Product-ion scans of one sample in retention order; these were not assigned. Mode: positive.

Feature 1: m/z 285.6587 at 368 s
81.0701:0.634
85.0301:0.586
95.0821:0.586
109.1015:0.537
111.1190:0.829
123.1169:0.634
129.0699:0.439
140.1166:0.488
145.1210:0.586
148.0929:0.829
149.0152:0.537
167.0621:0.390
169.0479:0.658
175.0217:0.464
176.0285:0.561
181.0724:0.464
184.0767:0.439
186.0729:0.415
242.2853:0.512
263.0910:0.586
266.1486:1.000
266.2812:0.610
268.2862:0.586
284.1471:0.976

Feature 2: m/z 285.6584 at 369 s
81.0718:0.684
104.1056:0.526
114.1239:0.605
125.0249:0.842
144.1004:0.579
154.9409:0.447
157.0288:0.632
175.0118:0.579
180.9586:0.632
184.0739:0.421
194.9723:0.711
217.0417:0.658
226.0599:0.526
235.2095:0.526
237.0311:0.763
241.0912:0.474
245.9727:0.474
251.1297:0.658
266.2885:1.000
268.2911:0.579

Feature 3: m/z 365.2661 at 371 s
80.9504:0.488
192.9523:0.780
195.0367:0.536
195.1323:0.804
209.2132:0.780
215.1856:0.927
243.0529:0.536
243.1016:0.854
256.9669:0.439
263.0761:0.585
275.1521:0.561
300.8765:0.732
312.2444:0.585
312.8953:0.561
319.3112:0.512
324.1271:0.756
326.9442:1.000
349.2738:0.439
355.2004:0.561

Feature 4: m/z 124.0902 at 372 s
83.0489:0.025
84.0444:0.022
124.0864:1.000

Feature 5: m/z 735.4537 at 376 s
86.0939:0.078
87.0442:0.137
89.0600:0.064
126.0287:0.081
140.0473:0.061
184.0725:0.117
200.0178:0.064
204.1365:0.070
211.0467:0.078
217.9764:0.081
263.1335:0.095
312.1951:0.064
318.1877:0.064
320.1543:0.064
333.1511:0.064
351.2312:0.067
357.1968:0.078
379.1215:0.070
391.0065:0.073
434.2165:0.075
475.1351:0.061
510.2015:0.061
572.0991:0.067
572.2885:0.061
580.9816:0.064
631.4040:0.070
635.2215:0.075
643.4465:0.092
644.4411:0.106
647.1971:0.067
688.8348:0.067
689.4537:0.190
690.4457:0.148
701.9147:0.089
731.3926:0.073
735.4518:1.000

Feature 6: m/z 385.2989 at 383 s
85.0312:0.095
95.0841:0.056
105.0676:0.072
111.0470:0.098
195.1031:0.066
210.9619:0.079
239.1182:0.075
252.0978:0.066
285.2632:0.089
293.1665:0.102
339.0634:0.062
341.1563:0.089
366.3370:0.059
369.9908:0.056
385.2984:1.000

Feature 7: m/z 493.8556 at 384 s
82.0642:0.045
86.0816:0.052
86.0976:0.041
98.9815:0.036
101.0754:0.036
104.1071:0.160
105.1058:0.042
107.0536:0.042
123.1170:0.034
125.0007:0.072
144.0766:0.045
163.1098:0.041
184.0733:1.000
185.0632:0.039
186.1280:0.053
199.9825:0.036
258.1112:0.071
273.1277:0.063
291.0445:0.039
298.3146:0.053
313.2655:0.077
322.3462:0.077
349.6848:0.036
353.2928:0.049
370.2065:0.044
371.2534:0.058
408.3076:0.036
411.2940:0.038
420.2703:0.050
448.2512:0.058
478.2647:0.061
478.3486:0.111
479.3381:0.066
491.2339:0.075
491.2971:0.052
491.3322:0.081

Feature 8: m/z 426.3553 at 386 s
82.9431:0.055
85.0286:0.263
86.0299:0.081
89.0486:0.072
106.0480:0.092
109.1000:0.049
123.0470:0.072
123.9512:0.078
176.0313:0.090
220.9379:0.066
246.2316:0.052
252.2766:0.058
263.1735:0.052
264.9105:0.075
264.9342:0.090
273.1394:0.084
283.1840:0.049
299.2642:0.066
303.1848:0.078
329.1057:0.072
340.1810:0.058
343.0841:0.049
355.2152:0.061
365.2344:0.049
367.3105:0.092
368.1262:0.061
383.0691:0.064
398.8781:0.061
404.0265:0.064
408.3498:0.066
408.8376:0.081
424.2090:0.075
424.2653:0.049
424.3038:0.101
424.3480:0.156
426.3579:1.000

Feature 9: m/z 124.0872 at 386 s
83.0628:0.026
124.0875:1.000

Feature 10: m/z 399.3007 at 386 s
85.0284:1.000
89.0572:0.694
99.0442:0.347
109.0665:0.408
117.0935:0.551
152.0196:0.490
155.1223:0.551
180.9575:0.347
194.9797:0.367
221.0093:0.449
223.0942:0.408
233.0279:0.367
247.9269:0.428
250.9108:0.796
253.1121:0.877
255.2106:0.551
299.1582:0.388
330.9034:0.551
333.1309:0.367
337.1024:0.551
356.2076:0.469
366.3002:0.469
376.9789:0.531
380.7649:0.531
381.1333:0.551
382.2469:0.388
396.3714:0.388

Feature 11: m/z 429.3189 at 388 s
85.0269:0.233
123.0452:0.058
123.1036:0.051
145.0452:0.041
169.0348:0.076
227.9182:0.074
249.1907:0.039
255.1255:0.051
267.2730:0.120
286.2618:0.065
343.1943:0.041
388.1398:0.041
393.2325:0.058
409.3562:0.046
425.3649:0.053
426.3668:0.101
427.2374:0.053
427.2715:0.065
427.3621:0.101
427.4244:0.081
429.3188:1.000

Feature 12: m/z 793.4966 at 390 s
87.0462:0.138
119.0867:0.057
139.0670:0.078
145.0534:0.067
154.0222:0.046
184.0571:0.046
184.0756:0.060
205.1224:0.044
208.8889:0.060
213.9886:0.078
266.9260:0.044
291.9865:0.053
340.1320:0.046
377.9594:0.048
410.8736:0.041
413.4348:0.041
415.0908:0.057
433.2338:0.078
476.2797:0.062
479.0921:0.041
483.2776:0.057
484.1942:0.046
538.5235:0.087
544.3525:0.051
592.8151:0.078
601.1748:0.055
609.0892:0.041
652.4800:0.041
701.4899:0.076
705.1888:0.048
733.3940:0.048
747.4603:0.053
747.5001:0.115
748.4601:0.099
779.4866:0.048
793.4942:1.000

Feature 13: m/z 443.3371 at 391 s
80.9467:0.067
123.0421:0.061
125.0340:0.052
159.0861:0.058
187.0539:0.064
224.1731:0.070
299.1875:0.049
306.2936:0.067
318.1990:0.149
318.8918:0.076
337.9112:0.085
349.8807:0.085
354.1212:0.085
355.2219:0.058
359.9228:0.098
389.0439:0.073
425.7538:0.076
440.3937:0.061
441.3785:0.125
441.5349:0.064
443.3353:1.000

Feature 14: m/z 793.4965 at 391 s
131.1031:0.046
154.9407:0.056
204.1367:0.080
219.9300:0.053
239.0846:0.046
241.1346:0.044
261.1734:0.068
262.9427:0.053
285.0656:0.048
296.9780:0.053
305.1352:0.046
306.0050:0.044
313.2738:0.048
319.1454:0.048
324.3139:0.053
338.1106:0.048
358.3681:0.073
375.9656:0.058
423.1962:0.085
433.0094:0.068
448.9428:0.065
486.0778:0.056
487.8439:0.070
494.8784:0.063
613.2079:0.053
630.9027:0.061
660.6038:0.056
663.4371:0.053
705.9513:0.046
728.3572:0.051
747.5126:0.140
748.4758:0.046
789.5665:0.080
790.5720:0.109
791.5618:0.046
793.5017:1.000

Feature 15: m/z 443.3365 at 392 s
123.0445:0.046
135.0026:0.048
147.1200:0.074
153.0504:0.094
159.0202:0.052
181.1602:0.050
193.0647:0.050
211.0476:0.039
231.0906:0.035
253.0818:0.094
267.0475:0.035
299.0746:0.089
299.1490:0.063
334.2145:0.043
338.1070:0.050
339.2567:0.039
358.0164:0.046
372.2466:0.089
374.2041:0.035
390.1801:0.035
397.3925:0.035
400.2394:0.039
406.3333:0.048
410.0731:0.048
416.0718:0.041
423.7164:0.063
426.3267:0.054
426.3578:0.037
441.2101:0.061
441.3216:0.043
441.3870:0.070
443.3357:1.000

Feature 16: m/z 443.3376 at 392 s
98.9861:0.079
113.1330:0.042
117.0884:0.046
130.0516:0.073
132.0566:0.044
133.1027:0.079
136.0775:0.056
151.0244:0.060
152.9628:0.056
155.0605:0.044
165.0553:0.031
167.9395:0.061
172.0383:0.060
181.0863:0.036
182.0790:0.056
211.0960:0.046
262.0916:0.031
263.2383:0.033
283.0951:0.038
285.2819:0.035
300.2559:0.048
311.7518:0.031
314.2159:0.048
338.1217:0.038
355.2214:0.038
357.1888:0.046
377.9588:0.065
389.2565:0.042
401.1041:0.044
409.8527:0.031
441.0507:0.042
441.3072:0.060
441.3824:0.081
443.3342:1.000

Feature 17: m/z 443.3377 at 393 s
84.0455:0.027
85.1009:0.031
99.0788:0.029
100.1106:0.029
117.0908:0.032
134.0918:0.024
135.1070:0.032
147.1147:0.030
149.1379:0.023
165.0163:0.029
177.0558:0.034
181.0837:0.020
185.0372:0.023
194.9203:0.024
225.1199:0.033
239.0133:0.019
246.0501:0.026
253.1103:0.042
291.2093:0.032
299.2535:0.034
301.0801:0.020
309.1326:0.026
357.1978:0.026
373.2321:0.034
388.2371:0.036
398.2824:0.020
424.2564:0.031
441.2412:0.043
441.3162:0.058
443.3357:1.000

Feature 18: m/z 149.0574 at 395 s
105.0347:0.241
130.0867:0.056
149.0594:1.000

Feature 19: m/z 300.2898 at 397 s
81.0694:0.106
85.0304:0.099
95.0847:0.079
158.0637:0.065
159.0087:0.068
161.1382:0.089
172.9531:0.082
184.1225:0.079
193.1597:0.072
200.9208:0.082
240.9294:0.075
248.1296:0.106
253.2530:0.147
255.1176:0.096
281.2993:0.082
282.2793:0.062
283.2647:0.151
283.2878:0.137
298.3046:0.264
300.2876:1.000

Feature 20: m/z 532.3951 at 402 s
102.0542:0.132
114.0924:0.132
123.0829:0.167
125.0972:0.184
135.1212:0.247
151.1528:0.115
162.0171:0.132
181.0855:0.109
197.9873:0.115
208.9800:0.155
256.0483:0.138
299.1876:0.115
299.2574:0.109
325.1993:0.121
337.2159:0.155
338.1070:0.236
338.2052:0.121
343.2512:0.103
355.1436:0.121
355.2094:0.115
383.1977:0.144
400.1884:0.103
408.9809:0.121
418.8278:0.155
431.2141:0.149
437.1292:0.138
449.2387:0.115
459.1282:0.167
465.2375:0.149
491.1494:0.103
493.1885:0.103
500.1196:0.126
529.2867:0.161
529.3345:0.103
529.3894:0.103
532.3892:1.000

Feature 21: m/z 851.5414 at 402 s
87.0459:0.099
116.0779:0.089
138.9074:0.070
184.0806:0.064
184.9801:0.064
212.9783:0.099
231.1268:0.061
278.8916:0.064
305.1041:0.070
355.0881:0.080
376.2789:0.121
377.2108:0.080
377.2713:0.201
416.7750:0.086
422.6620:0.061
425.2560:0.073
431.9370:0.073
456.2198:0.102
480.2012:0.067
480.7448:0.083
536.8223:0.067
549.3163:0.070
574.9361:0.070
589.2445:0.083
589.3898:0.086
694.4643:0.083
725.1728:0.070
735.4573:0.067
756.5537:0.064
805.5330:0.204
807.5475:0.089
847.5540:0.083
847.5859:0.105
848.5847:0.127
849.5104:0.092
851.5403:1.000

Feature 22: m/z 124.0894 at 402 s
83.0590:0.023
124.0877:1.000

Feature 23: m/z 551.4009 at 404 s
87.0425:0.030
131.0034:0.062
136.1313:0.028
149.0116:0.030
179.1886:0.035
184.0736:0.028
189.1674:0.034
190.0497:0.034
194.1086:0.030
197.0969:0.042
197.1212:0.059
206.1273:0.033
215.1781:0.030
233.9349:0.030
243.1382:0.033
246.2272:0.029
319.1985:0.053
337.0894:0.030
337.2137:0.103
337.2728:0.058
338.1585:0.035
338.2076:0.109
343.3450:0.041
356.2158:0.051
374.2184:0.079
374.2604:1.000
374.7640:0.292
375.2628:0.098
378.2778:0.030
395.2803:0.038
410.2106:0.039
482.2568:0.032
493.2412:0.029
533.3282:0.041
549.3725:0.085
551.4008:0.032

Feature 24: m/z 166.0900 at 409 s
83.0537:0.061
84.9586:0.044
110.0746:0.050
124.0870:1.000
125.0737:0.073
125.0922:0.078
126.0807:0.046
127.0492:0.059
148.0899:0.113
149.0930:0.032

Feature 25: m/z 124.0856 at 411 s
82.0664:0.009
83.0628:0.015
84.0470:0.009
84.0650:0.015
105.0340:0.009
114.9696:0.010
115.9620:0.009
116.9740:0.009
124.0870:1.000

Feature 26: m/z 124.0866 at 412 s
107.0616:0.015
124.0869:1.000

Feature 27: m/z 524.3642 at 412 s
86.0976:0.073
125.0001:0.121
128.1077:0.073
128.9600:0.062
167.9809:0.102
184.0750:1.000
185.0785:0.164
215.0798:0.073
216.9347:0.079
228.9538:0.051
241.0531:0.059
241.1641:0.082
253.2714:0.068
299.2814:0.102
315.2898:0.054
337.1122:0.130
338.1132:0.051
365.1296:0.056
377.2510:0.045
393.9187:0.045
425.1508:0.048
437.0219:0.045
437.2073:0.062
458.2992:0.079
465.7979:0.071
466.9722:0.099
485.2697:0.051
500.3285:0.065
522.3644:0.121

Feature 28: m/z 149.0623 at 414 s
77.0413:0.064
105.0347:0.258
134.9972:0.089
149.0600:1.000

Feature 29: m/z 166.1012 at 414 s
84.9599:0.070
107.0589:0.140
107.0885:0.041
121.0377:0.043
124.0873:0.644
125.0833:0.113
126.0797:0.054
143.9955:0.074
148.0895:0.146
150.0698:0.054
154.9868:0.045
166.0976:1.000

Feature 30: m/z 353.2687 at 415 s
80.9492:0.039
95.0138:0.052
107.0538:0.031
123.0790:0.026
124.0941:0.034
135.0877:0.035
145.1066:0.047
149.0164:0.027
158.0627:0.035
186.0860:0.034
196.1284:0.040
198.0051:0.034
212.0809:0.027
216.9122:0.034
230.1220:0.056
245.2239:0.026
249.2114:0.027
263.2392:0.027
279.0857:0.027
290.9418:0.039
307.9052:0.027
308.9839:0.034
319.0870:0.029
331.2142:0.047
331.2979:0.100
334.3050:0.027
338.3272:0.039
351.1709:0.066
351.2194:0.037
351.3363:0.035
351.3792:0.029
353.2657:1.000

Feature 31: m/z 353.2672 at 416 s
118.0854:0.098
140.9858:0.080
149.0883:0.086
153.1137:0.101
184.0778:0.063
215.9057:0.072
226.2570:0.075
245.2237:0.063
250.0846:0.095
305.2509:0.075
314.0452:0.098
327.9033:0.063
331.2988:0.204
335.1492:0.078
350.3196:0.078
351.2067:0.063
353.2684:1.000

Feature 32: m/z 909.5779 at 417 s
87.0432:0.042
133.0855:0.051
141.0676:0.059
149.0880:0.044
159.0875:0.042
184.0612:0.052
186.0737:0.047
302.9588:0.038
306.8249:0.044
337.1006:0.054
357.9091:0.038
385.2031:0.038
388.9154:0.045
392.8304:0.059
437.2073:0.038
465.3256:0.038
479.2825:0.037
481.1944:0.044
497.3702:0.038
618.3721:0.040
625.2321:0.051
683.8587:0.051
710.4794:0.038
725.5475:0.045
730.0901:0.042
783.8653:0.061
843.8984:0.051
863.5761:0.073
864.5940:0.044
884.7181:0.042
905.6362:0.136
906.6011:0.058
906.6357:0.061
907.5438:0.042
907.6271:0.044
909.5798:1.000

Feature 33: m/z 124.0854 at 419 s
83.0597:0.062
84.0642:0.012
90.9475:0.015
106.0247:0.019
124.0869:1.000

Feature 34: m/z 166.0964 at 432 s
83.0559:0.043
102.9704:0.040
107.0578:0.034
120.0782:0.055
124.0865:0.602
125.0885:0.093
125.9832:0.033
148.0913:0.157
150.0725:0.040
166.0984:1.000

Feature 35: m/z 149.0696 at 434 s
89.0617:0.500
91.0519:0.334
105.0355:1.000
106.0366:0.458

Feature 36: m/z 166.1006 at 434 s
83.0608:0.021
95.0508:0.032
102.9626:0.033
107.0637:0.029
123.0925:0.036
123.9157:0.048
124.0870:0.644
125.0934:0.020
129.1070:0.041
149.0920:0.030
151.0255:0.032
166.0988:1.000

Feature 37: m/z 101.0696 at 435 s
88.0280:0.177
101.0722:1.000

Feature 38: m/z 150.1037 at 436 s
104.8947:0.469
105.0359:1.000
109.0783:0.469
132.0072:0.551
150.1073:0.490

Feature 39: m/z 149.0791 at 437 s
77.0395:0.628
91.0575:0.431
105.0342:1.000
130.0569:0.392

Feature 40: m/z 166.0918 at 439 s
85.0407:0.044
123.0948:0.151
124.0882:1.000
125.0917:0.036
139.0722:0.044
148.0830:0.067
150.0880:0.044
162.0100:0.044

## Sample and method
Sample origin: Homo sapiens
Acquired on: impact
Clinical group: healthy
Extract: ethanol-water (9:1)
Material: feces
Time: day 6
Method: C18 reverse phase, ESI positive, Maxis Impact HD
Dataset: Malawi Legume Study
Tags: Stool, metabolomics
